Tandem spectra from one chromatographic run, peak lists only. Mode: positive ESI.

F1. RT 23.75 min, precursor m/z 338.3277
(149.136, 2241)
(139.111, 2693)
(135.116, 3357)
(128.107, 1980)
(125.097, 1842)
(121.102, 3039)
(114.091, 4772)
(111.118, 3884)
(111.081, 3447)
(109.100, 3696)
(107.084, 3073)
(100.076, 3676)
(97.102, 9062)
(97.066, 2632)
(95.085, 6244)
(93.071, 1972)
(86.059, 2095)
(85.100, 3581)
(83.085, 9643)
(81.070, 5541)
(71.085, 5043)
(69.069, 9999)

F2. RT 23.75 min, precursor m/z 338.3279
(142.123, 2064)
(135.117, 3781)
(128.107, 2856)
(125.097, 1780)
(123.118, 2185)
(121.102, 2636)
(114.092, 3916)
(111.117, 3479)
(111.081, 3100)
(109.101, 3252)
(107.086, 1799)
(100.076, 3740)
(97.101, 7987)
(97.065, 2610)
(95.086, 4709)
(93.068, 3193)
(86.060, 2037)
(85.100, 2044)
(83.085, 9999)
(81.071, 4592)
(71.086, 3701)
(69.070, 6616)

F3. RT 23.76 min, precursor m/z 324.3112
(158.107, 1338)
(86.096, 9999)

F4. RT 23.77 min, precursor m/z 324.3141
(142.115, 1626)
(109.059, 1237)
(86.097, 9999)

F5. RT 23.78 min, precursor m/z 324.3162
(184.169, 1545)
(154.145, 1327)
(86.096, 9999)

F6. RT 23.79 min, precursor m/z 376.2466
(302.258, 3924)
(302.185, 9999)
(293.181, 4050)
(292.203, 5380)
(81.069, 3228)

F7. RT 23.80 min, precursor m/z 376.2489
(374.441, 5378)
(358.248, 6509)
(303.195, 4624)
(302.182, 9999)
(294.183, 4624)
(293.175, 7171)
(292.212, 8585)
(274.196, 5378)
(209.132, 7267)
(187.188, 4716)
(144.107, 5190)
(57.064, 5000)

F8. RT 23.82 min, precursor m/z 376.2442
(303.208, 4143)
(302.240, 7359)
(302.193, 9999)
(293.183, 5000)
(292.204, 5642)
(275.183, 6289)
(209.132, 4500)

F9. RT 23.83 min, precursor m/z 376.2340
(302.186, 9999)
(293.184, 8773)
(292.205, 9208)
(275.186, 3523)
(209.130, 4532)
(149.149, 3741)

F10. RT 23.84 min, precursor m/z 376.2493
(302.185, 9999)
(294.168, 3250)
(293.190, 7700)
(292.222, 3550)
(209.127, 3649)
(208.142, 2651)
(179.134, 3399)

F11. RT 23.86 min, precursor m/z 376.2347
(302.181, 9999)
(293.192, 5912)
(292.201, 4720)
(209.126, 4906)

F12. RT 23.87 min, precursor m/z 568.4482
(568.455, 1160)
(552.418, 789)
(551.450, 1236)
(550.438, 1844)
(330.218, 1074)
(317.219, 570)
(313.339, 542)
(313.273, 1587)
(313.207, 1055)
(312.211, 2500)
(256.186, 1283)
(239.181, 2214)
(238.178, 9999)
(218.187, 656)
(210.192, 703)
(191.131, 779)
(187.143, 713)
(133.106, 542)
(119.080, 903)
(107.088, 589)
(95.094, 504)
(86.101, 808)

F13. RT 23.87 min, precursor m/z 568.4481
(568.451, 1333)
(550.435, 1415)
(420.309, 482)
(330.223, 523)
(323.243, 621)
(314.280, 580)
(313.274, 1521)
(312.223, 1758)
(282.129, 417)
(279.240, 425)
(256.187, 1618)
(244.174, 458)
(239.190, 1545)
(238.182, 9999)
(199.111, 572)
(153.085, 417)
(86.096, 703)

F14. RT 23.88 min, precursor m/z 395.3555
(378.261, 1467)
(377.256, 6284)
(376.258, 9999)
(359.332, 627)
(359.252, 784)
(243.203, 649)
(161.130, 940)
(160.134, 773)
(159.114, 840)
(145.100, 616)
(133.100, 1758)
(123.115, 549)
(111.135, 683)
(95.085, 974)
(93.069, 997)
(85.109, 739)
(83.084, 907)
(81.070, 806)
(69.067, 549)

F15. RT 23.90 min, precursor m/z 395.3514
(378.266, 2301)
(377.268, 5136)
(376.258, 9999)
(201.165, 873)
(189.167, 952)
(173.130, 952)
(161.123, 964)
(159.146, 726)
(159.115, 1100)
(147.117, 986)
(145.099, 1077)
(137.132, 1055)
(135.115, 964)
(133.103, 1621)
(111.112, 929)
(109.099, 1587)
(97.101, 657)
(95.082, 1531)
(85.099, 782)
(81.070, 3491)
(71.084, 782)
(69.070, 1179)

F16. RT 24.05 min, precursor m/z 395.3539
(378.256, 1016)
(377.262, 5600)
(376.257, 9999)
(247.266, 629)
(235.241, 600)
(214.193, 503)
(210.261, 484)
(161.130, 716)
(159.115, 958)
(151.144, 493)
(147.118, 1016)
(145.102, 745)
(133.100, 1373)
(131.084, 1141)
(123.112, 657)
(121.116, 590)
(111.114, 783)
(97.104, 551)
(95.085, 1306)
(83.088, 1006)
(81.069, 2098)

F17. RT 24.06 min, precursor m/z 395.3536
(378.317, 990)
(378.269, 1316)
(377.265, 5678)
(376.258, 9999)
(173.134, 832)
(163.142, 1406)
(161.132, 934)
(159.122, 1889)
(149.130, 754)
(147.120, 2385)
(145.099, 2295)
(133.099, 1451)
(123.118, 765)
(109.101, 1529)
(107.096, 922)
(97.104, 1023)
(95.088, 990)
(85.103, 990)
(84.087, 799)
(81.068, 2272)
(71.082, 1305)
(69.071, 1125)

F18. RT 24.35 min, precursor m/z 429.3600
(412.374, 4900)
(411.363, 9999)
(393.356, 9014)
(329.314, 2841)
(275.201, 2891)
(222.216, 3332)
(215.182, 5293)
(175.113, 4066)
(157.098, 2988)
(155.114, 5488)
(149.132, 3870)
(145.102, 2988)
(109.103, 4459)
(107.091, 3234)
(97.103, 3429)
(85.103, 2891)
(83.083, 5682)
(81.070, 4166)

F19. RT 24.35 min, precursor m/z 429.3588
(412.366, 1964)
(411.367, 9999)
(394.368, 2392)
(393.351, 5572)
(201.123, 2643)
(189.134, 3429)
(175.109, 3964)
(173.163, 2251)
(163.141, 2678)
(161.087, 2108)
(145.107, 2070)
(133.102, 2214)
(125.057, 3713)
(121.100, 2070)
(109.100, 9787)
(97.099, 4035)
(97.077, 2714)
(95.082, 6607)
(85.100, 4106)
(83.081, 2714)
(81.072, 2608)
(69.070, 3678)

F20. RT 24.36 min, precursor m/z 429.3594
(412.360, 4647)
(411.369, 9999)
(394.339, 2053)
(303.121, 2053)
(274.234, 2121)
(271.258, 2189)
(235.239, 2154)
(201.217, 2053)
(175.113, 3299)
(159.124, 3231)
(157.095, 2290)
(145.101, 2389)
(135.114, 3704)
(125.130, 3569)
(123.126, 2255)
(121.105, 2660)
(111.120, 2963)
(109.101, 5385)
(95.085, 3400)
(93.065, 2121)
(81.070, 3535)
(69.072, 2323)

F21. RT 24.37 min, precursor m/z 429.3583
(412.363, 3014)
(411.426, 2500)
(411.362, 9188)
(393.344, 2463)
(271.204, 2682)
(215.146, 2353)
(175.110, 3823)
(171.113, 3308)
(163.109, 3345)
(161.109, 3198)
(155.103, 2794)
(149.135, 2425)
(147.119, 2941)
(145.103, 2719)
(111.118, 5365)
(109.097, 4117)
(107.090, 4154)
(95.085, 9999)
(85.103, 2904)
(83.110, 2904)
(81.074, 4925)
(79.050, 3418)

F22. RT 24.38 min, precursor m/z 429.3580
(412.366, 2754)
(411.360, 6950)
(393.399, 2185)
(393.348, 4640)
(229.161, 3115)
(189.126, 2425)
(175.114, 2665)
(163.116, 2425)
(161.138, 2874)
(159.116, 3265)
(135.118, 2275)
(135.083, 2425)
(133.101, 2275)
(121.073, 2095)
(111.118, 2365)
(109.101, 4131)
(95.083, 9999)
(83.090, 2007)
(81.071, 2335)
(79.057, 2185)
(69.074, 2215)
(67.052, 2754)

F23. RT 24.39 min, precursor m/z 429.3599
(412.375, 2885)
(411.432, 2363)
(411.359, 9999)
(394.355, 1767)
(393.356, 2214)
(369.327, 1568)
(289.211, 1568)
(275.267, 2513)
(235.241, 2040)
(175.115, 3233)
(163.146, 2612)
(159.121, 3259)
(147.111, 2363)
(133.098, 1990)
(111.115, 2687)
(109.098, 2562)
(97.102, 2513)
(95.085, 5150)
(85.103, 1518)
(83.087, 1493)
(81.068, 4054)
(71.084, 2214)

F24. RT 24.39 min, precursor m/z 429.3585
(413.432, 3410)
(411.361, 7430)
(393.355, 6820)
(331.315, 3505)
(225.182, 2898)
(215.140, 2710)
(192.176, 2664)
(176.117, 3038)
(175.115, 6543)
(159.116, 9999)
(149.131, 5653)
(135.116, 2710)
(133.097, 3972)
(121.097, 3272)
(121.063, 3365)
(109.100, 4251)
(107.083, 6401)
(97.106, 3784)
(95.086, 8550)
(83.085, 2757)
(81.067, 5700)
(71.083, 3317)

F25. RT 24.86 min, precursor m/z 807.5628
(472.364, 842)
(471.348, 1210)
(338.244, 583)
(337.241, 1328)
(319.240, 1415)
(302.220, 1490)
(301.220, 9999)
(284.210, 1144)
(283.204, 1965)
(255.205, 551)
(245.823, 551)

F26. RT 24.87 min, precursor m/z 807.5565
(472.357, 576)
(471.333, 1316)
(338.242, 1081)
(337.239, 1282)
(334.224, 471)
(319.232, 1186)
(302.220, 2475)
(301.218, 9999)
(284.208, 549)
(283.205, 2510)
(175.139, 637)

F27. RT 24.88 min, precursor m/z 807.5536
(794.303, 383)
(473.344, 539)
(472.366, 929)
(471.349, 1211)
(338.250, 578)
(337.237, 1047)
(319.231, 1250)
(302.292, 555)
(302.227, 2024)
(301.216, 9999)
(284.211, 1047)
(283.202, 2203)
(255.211, 500)
(191.111, 656)
(135.117, 1211)

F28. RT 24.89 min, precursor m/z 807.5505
(472.391, 1076)
(472.340, 874)
(471.433, 485)
(471.347, 1813)
(337.232, 1853)
(319.231, 2580)
(303.222, 518)
(302.214, 2920)
(301.215, 9999)
(284.211, 437)
(283.201, 2217)
(255.214, 745)
(217.130, 510)
(191.106, 437)
(135.114, 469)

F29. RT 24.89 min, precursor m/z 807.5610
(624.163, 395)
(472.352, 616)
(471.356, 1571)
(410.764, 353)
(338.240, 484)
(337.244, 934)
(320.231, 547)
(319.229, 1592)
(302.220, 2359)
(301.216, 9999)
(283.205, 2291)
(255.217, 540)
(245.171, 429)
(191.108, 464)
(133.129, 478)
(85.078, 339)

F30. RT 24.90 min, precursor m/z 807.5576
(571.441, 356)
(472.356, 828)
(471.341, 1153)
(338.242, 558)
(337.363, 331)
(337.236, 1276)
(320.221, 423)
(319.245, 1055)
(302.216, 2939)
(301.218, 9999)
(289.177, 307)
(284.209, 405)
(283.206, 1110)
(255.209, 460)
(245.154, 325)
(217.117, 301)
(191.099, 429)
(135.118, 981)
(109.096, 429)
(95.087, 307)

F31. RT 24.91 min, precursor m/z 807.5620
(573.876, 309)
(471.349, 1711)
(424.914, 364)
(381.218, 297)
(338.285, 346)
(338.240, 977)
(337.244, 1395)
(319.221, 1341)
(302.216, 2766)
(301.216, 9999)
(284.208, 467)
(283.209, 1505)
(255.211, 1031)
(135.120, 400)

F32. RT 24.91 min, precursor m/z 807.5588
(473.353, 348)
(472.343, 719)
(471.346, 1438)
(338.244, 587)
(337.240, 1726)
(320.228, 359)
(319.214, 785)
(303.225, 389)
(302.216, 2126)
(301.217, 9999)
(284.209, 533)
(283.207, 1348)
(265.231, 306)
(255.235, 491)
(255.200, 401)
(191.105, 455)
(135.118, 713)
(129.046, 419)
(117.089, 407)

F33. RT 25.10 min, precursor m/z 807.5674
(472.371, 980)
(471.346, 1935)
(337.239, 1628)
(320.226, 546)
(319.224, 1117)
(302.217, 2037)
(301.215, 9999)
(283.204, 1279)
(255.208, 605)
(231.137, 477)
(191.119, 614)
(135.116, 844)

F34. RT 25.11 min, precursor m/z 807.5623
(662.990, 528)
(472.395, 457)
(472.347, 635)
(471.352, 1120)
(338.249, 628)
(337.237, 1584)
(319.224, 1784)
(302.222, 2313)
(301.215, 9999)
(299.214, 535)
(283.201, 1306)
(255.200, 671)
(217.123, 535)
(191.113, 442)
(95.088, 400)

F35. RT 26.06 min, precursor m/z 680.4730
(666.458, 532)
(665.547, 523)
(665.442, 1802)
(664.455, 4436)
(663.679, 630)
(663.608, 958)
(663.451, 9999)
(650.597, 479)
(608.402, 1446)
(607.396, 4055)
(552.338, 514)
(551.323, 940)
(495.260, 577)
(293.270, 470)

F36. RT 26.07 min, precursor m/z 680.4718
(665.444, 898)
(664.465, 6576)
(663.454, 9999)
(608.487, 813)
(608.400, 1689)
(607.390, 4836)
(565.158, 528)
(551.393, 697)
(551.325, 908)

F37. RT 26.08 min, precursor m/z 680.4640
(666.485, 417)
(665.597, 463)
(665.466, 1319)
(664.659, 501)
(664.453, 5400)
(663.453, 9999)
(608.388, 1836)
(607.550, 447)
(607.391, 3442)
(551.443, 478)
(551.333, 887)
(495.267, 640)

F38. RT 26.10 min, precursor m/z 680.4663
(665.450, 987)
(664.460, 4663)
(663.454, 9999)
(608.430, 962)
(608.390, 888)
(607.391, 4025)
(551.341, 1916)
(495.326, 672)
(495.240, 448)

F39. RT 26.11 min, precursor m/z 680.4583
(665.531, 770)
(665.469, 1236)
(664.454, 6381)
(663.453, 9999)
(608.409, 1400)
(607.402, 3735)
(551.330, 1285)
(158.990, 590)

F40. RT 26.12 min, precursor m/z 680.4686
(665.453, 1178)
(664.450, 4209)
(663.824, 535)
(663.699, 713)
(663.455, 9999)
(609.383, 512)
(608.492, 628)
(608.392, 1557)
(607.510, 992)
(607.394, 4140)
(553.344, 481)
(552.351, 481)
(551.323, 961)
(495.493, 411)
(495.277, 388)
(211.178, 442)

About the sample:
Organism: Eremophila georgei
MS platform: micrOTOF-Q II
Preparation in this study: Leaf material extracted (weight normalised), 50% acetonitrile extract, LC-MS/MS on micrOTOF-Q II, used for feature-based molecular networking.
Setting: eremean
Phylogenetic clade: h12
Material: leaf extract
Project: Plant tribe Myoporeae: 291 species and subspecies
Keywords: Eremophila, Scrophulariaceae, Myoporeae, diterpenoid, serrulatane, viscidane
